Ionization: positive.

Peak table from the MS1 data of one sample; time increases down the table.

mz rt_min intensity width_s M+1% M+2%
533.487 14.65 7.1e0 3 - -
737.352 14.65 6.1e0 3 - -
637.655 14.65 5.1e0 4 - -
245.881 14.66 2.3e1 10 - -
110.023 14.66 1.7e1 5 - -
478.449 14.66 1.6e1 5 - -
654.327 14.67 3.4e1 4 - -
241.886 14.67 1.8e1 4 - -
453.777 14.67 1.6e1 5 - -
539.543 14.67 1.2e1 3 - -
648.630 14.67 1.1e1 6 - -
485.292 14.67 1.0e1 4 - -
313.274 14.68 3.6e1 4 - -
185.994 14.68 1.1e1 5 - -
632.605 14.68 1.0e1 7 - -
624.632 14.68 1.0e1 3 - -
440.439 14.68 7.1e0 3 - -
539.203 14.69 2.8e1 5 - -
524.525 14.69 1.1e1 5 - -
470.471 14.69 8.1e0 5 - -
780.257 14.69 7.1e0 4 - -
186.982 14.70 4.3e1 4 - -
112.522 14.70 3.1e1 5 - -
552.554 14.70 1.3e1 6 46 -
138.973 14.71 2.0e1 3 - -
478.439 14.72 1.2e1 4 - -
282.908 14.72 1.0e1 3 - -
506.453 14.72 1.0e1 3 - -
241.892 14.73 2.8e1 3 - -
565.566 14.73 7.1e0 3 - -
520.489 14.74 1.6e1 7 - -
634.617 14.74 1.5e1 7 - -
568.591 14.74 1.4e1 3 - -
548.521 14.75 1.7e1 5 - -
927.219 14.76 1.1e1 4 - -
114.018 14.76 7.1e0 4 - -
476.446 14.76 6.1e0 5 - -
639.150 14.76 1.0e1 9 - -
594.595 14.77 2.1e1 5 - -
113.966 14.77 1.2e1 6 - -
546.502 14.77 1.2e1 5 - -
549.535 14.77 1.1e1 4 - -
100.016 14.78 1.8e1 6 - -
700.671 14.78 8.8e0 3 - -
593.564 14.78 7.1e0 5 - -
165.989 14.79 2.0e1 2 - -
625.644 14.79 9.1e0 5 - -
103.954 14.79 8.1e0 9 - -
115.966 14.80 2.6e1 10 - -
649.660 14.80 1.1e1 3 - -
223.990 14.81 4.4e1 14 - -
313.280 14.81 3.3e1 5 - -
101.075 14.81 2.6e1 7 - -
244.891 14.81 1.5e1 5 - -
256.922 14.81 1.4e1 3 - -
591.564 14.81 1.0e1 3 - -
456.455 14.81 9.1e0 5 - -
672.646 14.82 8.1e0 4 - -
537.520 14.82 8.1e0 6 - -
161.976 14.82 8.1e0 5 - -
185.985 14.82 1.2e1 4 - -
124.969 14.82 8.1e0 3 - -
240.888 14.82 8.1e0 6 - -
493.465 14.82 7.7e0 5 - -
656.630 14.82 6.1e0 6 - -
286.913 14.83 2.1e1 9 - -
562.533 14.83 1.5e1 5 - -
285.914 14.83 1.0e1 4 - -
662.642 14.83 1.0e1 3 - -
605.586 14.83 8.1e0 4 - -
507.465 14.84 1.1e1 3 - -
156.991 14.85 1.4e1 7 - -
539.194 14.85 1.1e1 9 - -
530.463 14.85 1.1e1 6 - -
100.974 14.85 7.5e0 4 - -
283.282 14.85 7.1e0 5 - -
540.208 14.85 5.1e0 4 - -
186.983 14.86 3.6e1 6 - -
637.296 14.86 2.5e1 4 - -
508.491 14.86 2.0e1 6 - -
538.526 14.86 2.0e1 4 - -
568.579 14.86 1.7e1 6 - -
117.970 14.86 1.4e1 6 - -
548.516 14.87 1.7e1 5 - -
596.617 14.87 1.7e1 5 - -
145.961 14.87 3.6e1 22 - -
534.492 14.87 2.4e1 3 - -
182.192 14.87 1.3e1 4 - -
550.536 14.88 2.3e1 6 - -
579.573 14.88 1.1e1 5 - -
520.494 14.90 2.5e1 10 - -
564.551 14.90 2.0e1 9 - -
582.589 14.90 1.8e1 5 - -
555.568 14.90 1.3e1 6 - -
492.459 14.91 1.6e1 4 - -
608.622 14.91 1.3e1 8 - -
664.676 14.91 1.1e1 4 - -
113.515 14.91 6.1e0 5 - -
538.539 14.92 2.1e1 5 - -
103.962 14.92 9.1e0 5 - -
510.502 14.93 2.3e1 10 - -
506.463 14.93 1.9e1 8 - -
560.526 14.93 1.8e1 4 - -
224.997 14.93 1.1e1 7 - -
542.475 14.93 6.1e0 3 - -
670.627 14.93 5.1e0 5 - -
524.522 14.93 2.5e1 8 - -
508.491 14.93 2.1e1 5 - -
154.980 14.93 1.7e1 4 - -
532.491 14.93 1.5e1 8 - -
661.637 14.93 1.4e1 4 - -
178.988 14.93 1.1e1 5 - -
593.586 14.93 9.1e0 6 - -
449.263 14.93 5.1e0 5 - -
609.623 14.94 1.1e1 3 - -
144.988 14.95 3.9e1 7 - -
554.563 14.95 1.8e1 3 - -
101.074 14.96 3.8e1 6 - -
534.496 14.96 2.7e1 5 - -
313.275 14.96 2.4e1 3 - -
537.516 14.96 1.3e1 4 - -
182.189 14.96 1.2e1 3 - -
102.509 14.96 1.1e1 11 - -
580.576 14.97 2.3e1 4 - -
244.892 14.98 2.3e1 8 - -
466.448 14.98 1.3e1 6 - -
156.989 14.98 1.3e1 5 - -
576.549 14.98 2.9e1 5 - -
117.965 14.98 2.4e1 3 - -
100.958 14.98 1.7e1 7 - -
178.997 14.98 1.4e1 2 - -
282.286 14.98 8.1e0 2 - -
138.979 14.99 2.7e1 5 - -
114.018 14.99 2.6e1 8 - -
648.644 14.99 2.2e1 5 - -
245.887 15.00 3.7e1 4 - -
142.991 15.00 3.2e1 5 - -
552.535 15.00 1.9e1 4 - -
601.548 15.00 1.0e1 5 - -
413.262 15.00 1.0e1 4 - -
247.882 15.00 1.0e1 4 - -
551.528 15.01 1.4e1 5 - -
109.522 15.02 1.4e1 28 - -
572.513 15.02 1.3e1 3 - -
509.486 15.02 1.2e1 9 - -
124.968 15.02 9.1e0 4 - -
716.225 15.02 8.1e0 4 - -
453.792 15.03 2.1e1 5 - -
185.988 15.03 1.6e1 5 - -
560.517 15.03 1.5e1 5 - -
646.619 15.03 1.4e1 4 - -
637.299 15.03 1.2e1 6 - -
684.621 15.03 7.1e0 4 - -
548.517 15.04 2.3e1 6 - -
482.478 15.04 2.1e1 5 51 -
468.445 15.04 1.4e1 5 - -
602.564 15.04 1.2e1 3 - -
241.887 15.04 3.4e1 9 - -
566.566 15.04 2.5e1 6 - -
137.967 15.04 2.0e1 4 - -
596.606 15.04 1.9e1 4 - -
103.955 15.04 8.3e0 5 - -
694.611 15.04 7.1e0 4 - -
286.909 15.05 2.7e1 5 - -
629.579 15.05 1.3e1 4 - -
188.978 15.05 1.1e1 7 - -
631.604 15.05 9.3e0 6 - -
111.121 15.05 6.1e0 4 - -
536.519 15.06 3.7e1 9 - -
592.564 15.06 2.5e1 4 - -
498.493 15.06 2.1e1 3 - -
526.520 15.06 2.0e1 5 - -
533.515 15.06 9.7e0 5 - -
698.648 15.06 7.1e0 5 - -
564.559 15.07 3.4e1 5 - -
602.558 15.07 1.9e1 4 - -
153.966 15.07 9.1e0 4 - -
273.171 15.07 8.1e0 3 - -
559.513 15.07 7.1e0 5 - -
616.588 15.08 1.5e1 6 - -
706.668 15.08 6.1e0 4 - -
496.487 15.09 2.6e1 9 - -
313.912 15.09 2.5e1 7 - -
102.132 15.09 1.7e1 6 - -
576.552 15.09 2.5e1 4 - -
313.905 15.09 2.1e1 5 - -
100.960 15.09 1.8e1 5 - -
635.636 15.09 1.3e1 7 - -
167.991 15.09 1.3e1 6 - -
486.502 15.09 1.1e1 4 - -
242.902 15.09 6.4e0 4 - -
606.593 15.10 2.7e1 5 - -
578.559 15.10 2.6e1 4 - -
313.277 15.10 2.3e1 8 - -
650.665 15.10 1.5e1 4 60 -
478.449 15.10 1.1e1 7 - -
245.887 15.11 4.5e1 4 - -
142.993 15.11 4.4e1 6 - -
165.993 15.11 4.3e1 12 - -
560.521 15.11 2.1e1 3 - -
114.017 15.12 3.3e1 21 - -
113.967 15.12 2.5e1 12 - -
124.966 15.12 1.2e1 5 - -
102.101 15.12 7.8e0 4 - -
522.496 15.13 3.4e1 4 - -
146.985 15.13 2.7e1 10 - -
634.623 15.13 1.8e1 3 - -
525.528 15.13 1.5e1 2 - -
102.506 15.13 1.4e1 5 - -
584.600 15.13 1.3e1 7 - -
256.915 15.14 2.5e1 12 - -
609.609 15.14 1.5e1 3 - -
558.510 15.14 1.3e1 5 - -
336.331 15.14 7.1e0 5 - -
138.982 15.15 3.9e1 9 - -
112.974 15.15 1.4e1 5 - -
101.012 15.15 3.4e1 43 - -
606.599 15.15 2.8e1 5 - -
117.963 15.15 2.5e1 11 - -
646.627 15.15 2.4e1 15 - -
113.971 15.15 2.0e1 4 - -
579.576 15.15 1.6e1 4 - -
605.574 15.15 1.6e1 3 - -
595.596 15.15 1.4e1 4 - -
272.893 15.15 1.3e1 4 - -
568.565 15.16 2.3e1 8 - -
258.911 15.16 1.6e1 7 - -
555.566 15.16 1.0e1 4 - -
456.453 15.16 9.1e0 5 - -
245.890 15.17 3.7e1 3 - -
566.569 15.17 3.2e1 4 - -
580.580 15.17 2.8e1 9 - -
648.641 15.17 2.4e1 2 - -
113.519 15.17 2.2e1 9 - -
633.615 15.17 1.7e1 5 - -
246.884 15.17 1.3e1 7 - -
476.417 15.17 6.1e0 4 - -
928.261 15.18 9.1e0 3 - -
295.888 15.18 8.1e0 4 - -
241.887 15.19 3.2e1 4 - -
100.963 15.19 2.2e1 7 - -
619.589 15.19 9.1e0 8 - -
508.485 15.20 3.3e1 17 - -
146.983 15.20 3.0e1 2 - -
512.522 15.20 2.7e1 6 - -
105.957 15.20 9.0e0 6 - -
103.960 15.21 2.2e1 4 - -
544.501 15.21 1.8e1 5 - -
511.498 15.21 1.4e1 3 - -
672.642 15.21 1.4e1 7 - -
590.567 15.22 3.4e1 8 - -
548.523 15.22 3.4e1 11 - -
594.600 15.22 3.3e1 5 - -
256.912 15.22 3.1e1 5 - -
512.515 15.22 2.3e1 3 - -
639.160 15.22 1.7e1 2 - -
652.691 15.22 1.2e1 5 - -
515.548 15.22 9.1e0 4 - -
245.883 15.23 4.2e1 7 - -
540.545 15.23 2.8e1 14 - -
496.480 15.23 2.6e1 3 - -
572.523 15.23 1.7e1 7 - -
614.522 15.23 1.4e1 5 - -
619.571 15.23 1.2e1 5 - -
559.512 15.23 1.1e1 5 - -
546.503 15.24 2.9e1 10 - -
338.343 15.24 2.8e1 8 - -
518.472 15.24 2.1e1 4 - -
142.992 15.25 4.0e1 7 - -
564.543 15.25 2.8e1 6 - -
518.461 15.25 1.5e1 5 - -
112.107 15.25 1.1e1 7 - -
631.580 15.25 1.1e1 2 - -
110.021 15.25 4.2e1 59 - -
608.599 15.25 3.3e1 8 - -
602.563 15.25 2.5e1 10 - -
622.624 15.25 2.4e1 4 - -
498.501 15.25 2.4e1 4 - -
484.478 15.25 2.2e1 5 - -
618.590 15.25 2.0e1 5 - -
589.243 15.25 1.6e1 4 - -
539.540 15.25 1.5e1 4 - -
637.291 15.25 1.0e1 7 - -
568.580 15.26 2.9e1 7 - -
495.461 15.26 1.2e1 4 - -
125.971 15.26 1.2e1 4 - -
552.553 15.27 3.4e1 8 - -
520.483 15.27 2.6e1 14 - -
580.591 15.27 2.6e1 4 - -
563.542 15.27 1.9e1 7 - -
124.965 15.27 1.5e1 5 - -
509.492 15.27 1.1e1 4 - -
588.554 15.28 2.5e1 13 - -
662.660 15.28 2.3e1 5 - -
630.612 15.28 2.2e1 6 - -
660.643 15.28 1.8e1 5 - -
138.982 15.29 3.6e1 8 - -
241.892 15.29 2.7e1 5 - -
494.467 15.29 2.3e1 4 - -
632.623 15.29 2.3e1 3 - -
686.650 15.29 1.3e1 3 - -
651.629 15.29 1.1e1 4 - -
592.594 15.30 3.7e1 6 - -
608.610 15.30 3.5e1 4 - -
313.913 15.30 3.1e1 9 - -
637.664 15.30 1.7e1 4 - -
341.902 15.30 1.4e1 7 - -
163.997 15.30 1.0e1 5 - -
207.017 15.30 1.0e1 5 - -
187.991 15.30 8.9e0 4 - -
524.523 15.31 4.3e1 3 - -
564.551 15.31 4.2e1 6 - -
165.994 15.31 4.1e1 20 - -
580.580 15.31 3.2e1 4 - -
574.544 15.31 2.8e1 5 - -
650.650 15.31 2.1e1 13 - -
356.833 15.31 1.0e1 3 - -
601.540 15.31 9.1e0 4 - -
590.578 15.31 2.7e1 5 - -
532.483 15.31 2.1e1 6 - -
607.584 15.31 1.7e1 6 - -
527.536 15.31 1.5e1 6 - -
247.884 15.31 1.1e1 3 - -
427.292 15.31 9.1e0 3 - -
534.507 15.32 3.5e1 16 - -
422.369 15.32 9.1e0 4 - -
636.642 15.33 2.5e1 7 - -
102.508 15.33 1.5e1 4 - -
633.591 15.33 1.2e1 4 - -
594.590 15.34 3.1e1 7 - -
547.516 15.34 2.1e1 9 - -
664.668 15.34 2.0e1 4 - -
167.987 15.34 1.9e1 4 - -
511.508 15.34 1.7e1 6 - -
102.093 15.34 1.2e1 14 - -
452.408 15.34 1.0e1 5 - -
493.465 15.34 1.0e1 4 - -
111.781 15.34 7.1e0 3 - -
241.886 15.35 3.2e1 10 - -
577.551 15.35 1.9e1 3 - -
142.995 15.36 3.5e1 9 - -
574.528 15.36 2.8e1 5 - -
286.912 15.36 2.4e1 13 - -
102.131 15.36 2.3e1 6 - -
224.992 15.36 1.8e1 13 - -
101.967 15.36 1.6e1 4 - -
587.547 15.36 1.2e1 7 - -
716.201 15.36 1.1e1 5 - -
566.562 15.36 4.3e1 6 - -
642.595 15.36 1.8e1 9 - -
644.612 15.36 1.8e1 3 - -
246.882 15.36 1.4e1 4 - -
126.966 15.36 7.1e0 5 - -
510.507 15.37 4.4e1 6 - -
245.890 15.37 3.8e1 3 - -
117.964 15.37 2.2e1 4 - -
470.470 15.37 1.4e1 6 - -
102.513 15.37 1.3e1 4 - -
582.595 15.38 2.9e1 16 - -
549.518 15.38 2.2e1 3 - -
523.509 15.38 1.8e1 8 - -
645.606 15.38 1.1e1 5 - -
702.527 15.38 6.5e0 5 - -
591.561 15.39 2.1e1 6 - -
100.963 15.39 1.8e1 5 - -
170.100 15.39 9.1e0 6 - -
101.513 15.40 3.6e1 4 - -
286.904 15.40 1.9e1 6 - -
631.607 15.40 1.4e1 6 - -
112.972 15.40 1.2e1 10 - -
620.618 15.41 3.2e1 5 - -
660.633 15.41 1.9e1 5 - -
584.612 15.41 1.3e1 5 - -
105.957 15.41 9.1e0 6 - -
604.577 15.42 3.6e1 6 28 -
608.609 15.42 3.6e1 6 - -
338.346 15.42 2.9e1 9 - -
650.655 15.42 2.5e1 10 - -
649.646 15.42 1.6e1 5 - -
681.716 15.42 8.4e0 3 - -
585.520 15.42 8.1e0 6 - -
548.515 15.42 4.2e1 13 - -
520.486 15.42 2.6e1 4 - -
630.605 15.42 2.1e1 4 - -
607.603 15.42 2.0e1 10 - -
628.577 15.42 1.9e1 7 - -
518.464 15.42 1.7e1 6 - -
136.024 15.42 1.6e1 2 - -
645.623 15.42 1.5e1 2 - -
113.969 15.43 2.5e1 24 - -
506.472 15.43 2.1e1 8 - -
676.666 15.43 2.1e1 6 - -
285.916 15.43 1.2e1 7 - -
524.509 15.44 4.3e1 5 - -
554.558 15.44 4.3e1 11 - -
245.886 15.44 3.9e1 18 - -
549.529 15.44 2.0e1 5 - -
244.888 15.44 1.8e1 5 - -
577.554 15.44 1.5e1 3 - -
101.967 15.44 8.8e0 3 - -
